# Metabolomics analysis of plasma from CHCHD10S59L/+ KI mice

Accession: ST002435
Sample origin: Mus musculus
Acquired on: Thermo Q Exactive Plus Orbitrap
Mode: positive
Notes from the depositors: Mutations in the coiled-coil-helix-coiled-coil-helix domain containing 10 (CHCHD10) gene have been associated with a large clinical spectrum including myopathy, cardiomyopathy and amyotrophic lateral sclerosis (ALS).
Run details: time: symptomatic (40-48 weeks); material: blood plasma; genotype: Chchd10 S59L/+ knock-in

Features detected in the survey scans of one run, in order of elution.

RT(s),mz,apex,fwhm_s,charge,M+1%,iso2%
80,359.328,1.3e6,3,-,-,-
80,224.165,1.1e6,3,-,-,-
80,236.084,1.0e6,2,-,-,-
80,182.986,8.8e5,4,-,-,-
80,295.203,6.7e5,2,-,-,-
80,343.166,6.5e5,3,-,-,-
80,552.485,6.5e5,2,-,-,-
80,282.207,6.1e5,4,-,-,-
80,407.338,6.1e5,2,-,-,-
80,299.176,5.8e5,1,-,-,-
80,201.161,5.6e5,1,-,-,-
80,469.402,5.4e5,2,-,-,-
80,178.100,5.3e5,2,-,-,-
80,252.197,5.3e5,5,-,-,-
80,223.053,4.6e5,2,-,-,-
80,397.250,4.4e5,1,-,-,-
80,185.165,4.3e5,3,-,-,-
80,280.155,4.1e5,2,-,-,-
80,201.106,2.2e6,2,-,-,-
80,312.218,1.2e6,2,-,-,-
80,166.087,1.1e6,5,-,-,-
80,188.071,7.4e5,3,-,-,-
80,266.176,6.1e5,5,-,-,-
80,276.160,5.3e5,2,-,-,-
80,138.128,2.2e6,2,-,-,-
80,305.187,1.7e6,2,1,17,-
80,230.176,1.2e6,3,-,-,-
80,268.074,9.0e5,2,-,-,-
80,453.407,8.0e5,2,-,-,-
80,256.155,5.4e5,3,-,-,-
80,160.076,5.2e5,2,-,-,-
80,222.150,4.9e5,3,-,-,-
80,282.171,4.2e5,3,-,-,-
81,499.376,2.3e6,2,1,39,-
81,183.150,2.0e6,2,-,-,-
81,85.066,1.5e6,5,-,-,-
81,288.254,1.3e6,2,-,-,-
81,238.144,6.0e5,5,-,-,-
81,141.959,5.6e5,3,-,-,-
81,197.118,5.2e5,3,-,-,-
81,293.096,5.1e5,1,-,-,-
81,166.160,4.1e5,1,-,-,-
81,176.107,2.5e6,2,-,-,-
81,145.102,2.3e6,3,-,-,-
81,151.112,2.1e6,5,-,-,-
81,214.144,2.0e6,4,-,-,-
81,209.118,1.9e6,3,-,-,-
81,164.144,1.4e6,2,-,-,-
81,229.144,1.3e6,3,-,-,-
81,179.107,1.2e6,3,-,-,-
81,211.133,1.2e6,2,-,-,-
81,203.128,1.2e6,2,-,-,-
81,301.119,1.2e6,4,-,-,-
81,309.182,1.2e6,2,-,-,-
81,353.317,1.2e6,2,-,-,-
81,167.107,1.1e6,11,-,-,-
81,187.133,9.4e5,2,-,-,-
81,467.386,9.3e5,2,-,-,-
81,242.139,8.5e5,2,-,-,-
81,136.076,7.5e5,3,-,-,-
81,185.118,7.2e5,4,-,-,-
81,227.128,6.9e5,8,-,-,-
81,273.218,6.9e5,1,-,-,-
81,277.192,5.0e5,2,-,-,-
81,130.066,4.8e5,2,-,-,-
81,379.179,4.6e5,2,-,-,-
81,268.228,2.8e6,2,1,15,-
81,250.142,2.5e6,2,-,-,-
81,437.375,2.2e6,2,-,-,-
81,258.171,2.0e6,2,-,-,-
81,180.139,1.6e6,2,-,-,-
81,199.133,1.2e6,2,-,-,-
81,496.422,1.1e6,2,1,34,-
81,271.202,1.1e6,2,-,-,-
81,435.359,6.2e5,3,-,-,-
81,126.092,6.1e5,1,-,-,-
81,240.160,6.1e5,3,-,-,-
81,187.145,4.6e5,1,-,-,-
81,251.201,4.2e5,1,-,-,-
81,524.454,4.2e5,1,-,-,-
81,298.202,4.0e5,2,-,-,-
82,191.107,1.7e6,4,-,-,-
82,224.186,1.2e6,2,-,-,-
82,217.192,8.2e5,1,-,-,-
82,169.134,6.8e5,1,-,-,-
82,340.213,5.1e5,6,-,-,-
82,71.050,1.7e6,3,-,-,-
82,425.375,1.6e6,2,-,-,-
82,151.097,9.8e5,2,-,-,-
82,212.092,2.0e6,2,-,-,-
82,481.365,6.8e5,5,-,-,-
82,73.066,5.9e5,5,-,-,-
82,343.224,4.7e5,4,-,-,-
82,526.433,2.5e6,2,1,33,-
82,174.055,2.4e6,2,-,-,-
82,468.391,1.8e6,3,1,33,-
82,361.140,1.7e6,3,-,-,-
82,409.344,1.5e6,2,-,-,-
82,465.370,9.8e5,3,-,-,-
82,65.039,9.5e5,2,-,-,-
82,739.539,9.5e5,3,2,78,-
82,769.062,8.6e5,3,-,-,-
82,451.354,7.3e5,3,-,-,-
82,166.123,6.8e5,3,-,-,-
82,59.037,6.6e5,2,-,-,-
82,108.081,6.2e5,4,-,-,-
82,395.328,5.9e5,1,-,-,-
82,59.050,5.5e5,2,-,-,-
82,411.323,4.0e5,2,-,-,-
83,280.228,2.9e6,2,1,21,-
83,373.275,2.8e6,2,1,30,-
83,100.076,2.0e6,3,-,-,-
83,189.113,2.0e6,3,-,-,-
83,115.055,2.0e6,3,-,-,-
83,546.401,1.9e6,2,1,35,-
83,397.308,1.8e6,2,-,-,-
83,666.491,1.8e6,2,-,-,-
83,247.206,1.3e6,2,-,-,-
83,359.255,1.2e6,2,-,-,-
83,600.470,1.1e6,2,-,-,-
83,110.097,1.1e6,6,-,-,-
83,224.129,1.0e6,3,-,-,-
83,614.486,1.0e6,2,-,-,-
83,634.454,1.0e6,2,-,-,-
83,540.448,9.7e5,2,-,-,-
83,797.581,9.6e5,3,2,70,-
83,438.299,9.1e5,2,-,-,-
83,162.076,9.0e5,8,-,-,-
83,391.286,8.9e5,4,-,-,-
83,379.260,8.8e5,2,-,-,-
83,140.107,8.8e5,4,-,-,-
83,782.576,8.8e5,2,-,-,-
83,463.354,8.7e5,2,-,-,-
83,212.129,8.4e5,3,-,-,-
83,82.074,7.6e5,4,-,-,-
83,659.986,7.4e5,3,-,-,-
83,516.300,7.2e5,1,-,-,-
83,106.066,6.6e5,4,-,-,-
83,537.731,6.6e5,2,-,-,-
83,285.255,6.4e5,1,-,-,-
83,666.993,6.3e5,3,-,-,-
83,423.359,6.1e5,2,-,-,-
83,584.475,5.5e5,2,-,-,-
83,367.261,2.8e6,2,1,20,-
83,263.201,2.7e6,2,-,-,-
83,717.526,1.9e6,2,2,51,-
83,570.459,1.6e6,2,1,40,-
83,512.417,1.6e6,2,-,-,-
83,245.191,1.5e6,2,-,-,-
83,330.265,1.5e6,3,-,-,-
83,556.444,1.5e6,2,1,41,-
83,395.292,1.4e6,2,-,-,-
83,132.081,1.4e6,2,-,-,-
83,453.370,1.3e6,2,1,36,-
83,80.050,1.2e6,3,-,-,-
83,710.518,1.2e6,2,2,71,-
83,322.250,1.1e6,2,-,-,-
83,330.247,1.1e6,2,-,-,-
83,724.535,9.9e5,3,-,-,-
83,747.048,9.5e5,3,-,-,-
83,151.087,9.3e5,1,-,-,-
83,754.057,8.5e5,3,-,-,-
83,428.162,8.3e5,1,-,-,-
83,546.311,7.7e5,2,-,-,-
83,596.417,6.7e5,1,-,-,-
83,571.754,6.4e5,3,-,-,-
83,413.303,6.3e5,3,-,-,-
83,761.552,6.3e5,2,-,-,-
83,384.296,6.2e5,2,-,-,-
83,356.255,5.3e5,2,-,-,-
83,199.181,5.1e5,3,-,-,-
83,307.239,2.0e6,2,-,-,-
83,251.186,1.8e6,3,-,-,-
83,590.428,1.7e6,2,1,53,-
83,775.568,1.7e6,2,2,59,-
83,86.061,1.6e6,4,-,-,-
83,283.239,1.5e6,2,-,-,-
83,637.471,1.3e6,2,-,-,-
83,264.233,1.2e6,3,-,-,-
83,69.071,1.2e6,2,-,-,-
83,375.263,1.1e6,2,-,-,-
83,506.397,1.0e6,2,-,-,-
83,383.291,9.9e5,3,-,-,-
83,512.371,9.4e5,2,-,-,-
83,305.223,9.3e5,2,-,-,-
83,658.512,8.2e5,2,-,-,-
83,96.081,7.6e5,3,-,-,-
83,434.268,7.2e5,2,-,-,-
83,375.250,5.8e5,2,-,-,-
83,630.965,5.7e5,2,-,-,-
83,128.063,5.0e5,2,-,-,-
83,227.180,5.0e5,2,-,-,-
83,129.070,5.0e5,6,-,-,-
83,159.102,1.9e6,2,-,-,-
83,494.360,1.7e6,3,-,-,-
83,695.513,1.6e6,2,2,63,-
83,161.096,1.5e6,2,-,-,-
83,410.268,1.0e6,2,-,-,-
83,278.213,9.7e5,3,-,-,-
83,804.589,9.4e5,3,2,74,-
83,379.297,8.9e5,3,-,-,-
83,595.774,8.8e5,2,-,-,-
83,322.239,8.6e5,2,-,-,-
83,329.244,7.7e5,3,-,-,-
83,248.202,7.5e5,4,-,-,-
83,361.248,6.4e5,2,-,-,-
83,783.079,6.1e5,3,-,-,-
83,681.999,5.6e5,2,-,-,-
83,367.270,5.5e5,3,-,-,-
83,338.343,5.2e5,3,-,-,-
83,403.295,5.0e5,2,-,-,-
83,586.435,5.0e5,3,-,-,-
83,161.133,4.7e5,2,-,-,-
83,369.240,4.7e5,3,-,-,-
84,363.206,2.8e6,2,1,22,-
84,171.115,2.6e6,3,-,-,-
84,255.175,2.3e6,3,-,-,-
84,96.090,2.1e6,3,-,-,-
84,223.053,2.0e6,2,-,-,-
84,244.155,1.8e6,8,-,-,-
84,659.484,1.7e6,2,-,-,-
84,746.547,1.5e6,3,1,39,-
84,259.170,1.4e6,2,-,-,-
84,753.555,1.2e6,3,-,-,-
84,688.505,1.2e6,3,2,99,-
84,576.761,1.1e6,2,-,-,-
84,337.250,1.1e6,3,-,-,-
84,225.050,9.2e5,2,-,-,-
84,768.561,8.9e5,2,1,77,-
84,630.131,8.4e5,2,3,140,-
84,113.097,8.4e5,3,-,-,-
84,601.442,8.4e5,2,-,-,-
84,261.186,8.1e5,2,-,-,-
84,581.432,6.8e5,2,-,-,-
84,385.271,6.7e5,2,-,-,-
84,157.102,6.7e5,3,-,-,-
84,304.192,6.1e5,8,-,-,-
84,833.610,6.0e5,2,-,-,-
84,812.099,5.6e5,2,-,-,-
84,464.284,4.5e5,2,-,-,-
84,596.442,4.1e5,3,-,-,-
84,69.034,4.0e5,2,-,-,-
84,322.202,2.6e6,3,1,28,-
84,363.227,1.7e6,14,-,-,-
84,400.154,1.7e6,3,-,-,-
84,276.197,1.7e6,4,-,-,-
84,102.092,7.2e5,5,-,-,-
84,82.066,5.7e5,3,-,-,-
84,281.223,5.7e5,2,-,-,-
84,397.271,1.4e6,3,-,-,-
84,172.122,1.3e6,2,-,-,-
84,363.265,7.0e5,3,-,-,-
84,238.100,6.3e5,2,-,-,-
84,243.207,4.9e5,5,-,-,-
84,383.303,1.3e6,6,-,-,-
84,250.217,6.8e5,3,-,-,-
84,349.190,6.0e5,3,-,-,-
84,402.151,4.7e5,2,-,-,-
84,226.085,4.4e5,3,-,-,-
85,277.181,1.0e6,3,-,-,-
85,193.144,6.7e5,5,-,-,-
85,114.067,5.5e5,5,-,-,-
85,627.537,1.6e6,3,1,38,-
85,292.192,1.3e6,3,-,-,-
85,138.092,6.7e5,9,-,-,-
85,228.197,5.4e5,1,-,-,-
85,104.046,4.3e5,6,-,-,-
85,377.185,4.0e5,4,-,-,-
85,310.202,1.7e6,3,-,-,-
85,144.102,1.6e6,7,-,-,-
85,468.381,1.1e6,3,1,34,-
85,227.176,8.5e5,5,-,-,-
85,127.076,7.3e5,5,-,-,-
85,130.025,5.6e5,6,-,-,-
85,275.165,5.0e5,3,-,-,-
85,331.130,4.4e5,7,-,-,-
85,169.086,4.3e5,5,-,-,-
86,201.103,6.0e5,3,-,-,-
86,150.128,4.4e5,8,-,-,-
86,186.113,1.3e6,9,-,-,-
86,299.234,1.2e6,3,-,-,-
86,369.287,6.4e5,5,-,-,-
86,528.366,5.0e5,3,-,-,-
86,343.260,2.8e6,3,1,19,-
86,247.108,1.5e6,8,-,-,-
86,365.243,6.9e5,4,-,-,-
86,182.986,4.5e5,5,-,-,-
86,283.130,7.5e5,6,-,-,-
86,206.082,6.4e5,6,-,-,-
86,147.052,6.3e5,6,-,-,-
86,460.355,5.6e5,3,-,-,-
86,315.265,4.1e5,2,-,-,-
87,298.222,8.3e5,15,-,-,-
87,231.106,1.1e6,3,-,-,-
87,233.187,2.1e6,6,-,-,-
87,379.222,5.3e5,6,-,-,-
88,128.107,1.9e6,9,-,-,-
88,131.050,1.9e6,7,-,-,-
88,815.579,1.3e6,3,1,44,-
88,616.179,1.3e6,7,1,41,-
88,500.347,4.4e5,6,-,-,-
88,106.087,2.1e6,99,-,-,-
88,103.055,9.5e5,10,-,-,-
88,265.165,8.9e5,6,-,-,-
89,86.097,8.5e5,7,-,-,-
89,319.203,4.8e5,17,-,-,-
89,234.098,4.4e5,10,-,-,-
90,208.097,1.9e6,7,-,-,-
90,233.093,7.8e5,7,-,-,-
90,76.040,1.7e6,8,-,-,-
90,315.192,6.8e5,10,-,-,-
90,158.154,6.7e5,5,-,-,-
90,162.055,4.9e5,3,-,-,-
90,297.145,7.4e5,6,-,-,-
90,130.066,7.4e5,6,-,-,-
91,194.082,2.0e6,5,1,12,-
91,428.313,6.3e5,15,-,-,-
91,125.060,5.0e5,8,-,-,-
91,242.103,4.1e5,3,-,-,-
91,466.366,4.0e5,6,-,-,-
91,114.092,2.9e6,8,-,-,-
91,142.087,1.1e6,9,-,-,-
91,374.209,4.0e5,13,-,-,-
92,120.081,1.9e6,6,-,-,-
92,196.061,1.4e6,4,-,-,-
92,222.069,1.2e6,2,-,-,-
92,166.087,1.0e6,8,-,-,-
92,67.055,9.7e5,10,-,-,-
92,343.251,7.5e5,8,-,-,-
92,295.109,5.2e5,11,-,-,-
92,205.042,5.0e5,3,-,-,-
92,357.295,5.0e5,9,-,-,-
92,162.092,4.7e5,5,-,-,-
92,224.066,4.6e5,2,-,-,-
92,347.125,1.1e6,8,1,26,-
92,209.093,5.0e5,5,-,-,-
92,207.123,4.3e5,4,-,-,-
92,261.124,1.1e6,10,-,-,-
92,127.051,1.0e6,7,-,-,-
93,371.311,1.9e6,4,-,-,-
93,246.134,9.9e5,4,-,-,-
93,122.032,5.5e5,4,-,-,-
93,172.097,1.3e6,5,-,-,-
93,169.978,8.6e5,5,-,-,-
93,454.366,7.6e5,14,1,29,-
93,113.964,7.1e5,5,-,-,-
93,128.951,6.6e5,5,-,-,-
93,151.006,5.9e5,3,-,-,-
93,251.103,1.3e6,6,-,-,-
93,200.129,5.9e5,18,-,-,-
93,222.113,4.1e5,16,-,-,-
94,130.967,4.5e5,4,-,-,-
94,233.983,5.5e5,2,-,-,-
94,349.177,4.4e5,8,-,-,-
94,356.292,2.2e6,11,-,-,-
94,254.095,2.7e6,12,-,-,-
94,256.092,9.1e5,11,-,-,-
95,239.140,7.4e5,7,-,-,-
95,223.989,4.7e5,12,-,-,-
95,202.108,2.5e6,6,1,9,-
95,181.061,5.6e5,4,-,-,-
95,288.197,4.1e5,14,-,-,-
95,184.097,2.8e6,7,1,13,-
95,301.177,1.4e6,9,-,-,-
95,167.071,1.2e6,8,-,-,-
95,97.040,6.1e5,6,-,-,-
96,260.150,1.0e6,5,1,14,-
97,83.050,1.0e6,4,-,-,-
97,225.113,5.6e5,5,-,-,-
97,217.192,4.0e5,9,-,-,-
97,242.139,2.9e6,6,1,11,-
97,146.118,1.2e6,7,-,-,-
97,384.287,8.6e5,9,-,-,-
97,309.192,4.3e5,5,-,-,-
97,251.150,7.3e5,3,-,-,-
97,326.217,6.8e5,13,-,-,-
97,158.082,2.0e6,27,-,-,-
97,372.287,1.4e6,7,1,23,-
97,224.084,7.0e5,12,-,-,-
97,267.135,5.3e5,5,-,-,-
98,152.107,1.2e6,8,-,-,-
98,240.160,9.0e5,4,-,-,-
98,383.255,4.2e5,6,-,-,-
98,267.181,4.0e5,7,-,-,-
98,184.134,2.0e6,9,-,-,-
98,313.213,1.9e6,7,1,18,-
98,135.081,1.9e6,7,1,12,-
98,386.303,1.8e6,8,1,22,-
98,337.213,1.4e6,5,1,19,-
98,305.223,9.9e5,12,-,-,-
98,402.298,9.2e5,4,1,19,-
98,174.055,6.5e5,6,-,-,-
98,283.202,5.9e5,12,-,-,-
98,138.128,5.9e5,7,-,-,-
98,482.361,5.8e5,6,-,-,-
98,156.139,5.8e5,10,-,-,-
98,397.161,4.7e5,5,-,-,-
98,207.102,4.3e5,6,-,-,-
98,450.298,4.1e5,6,-,-,-
98,342.276,4.0e5,12,-,-,-
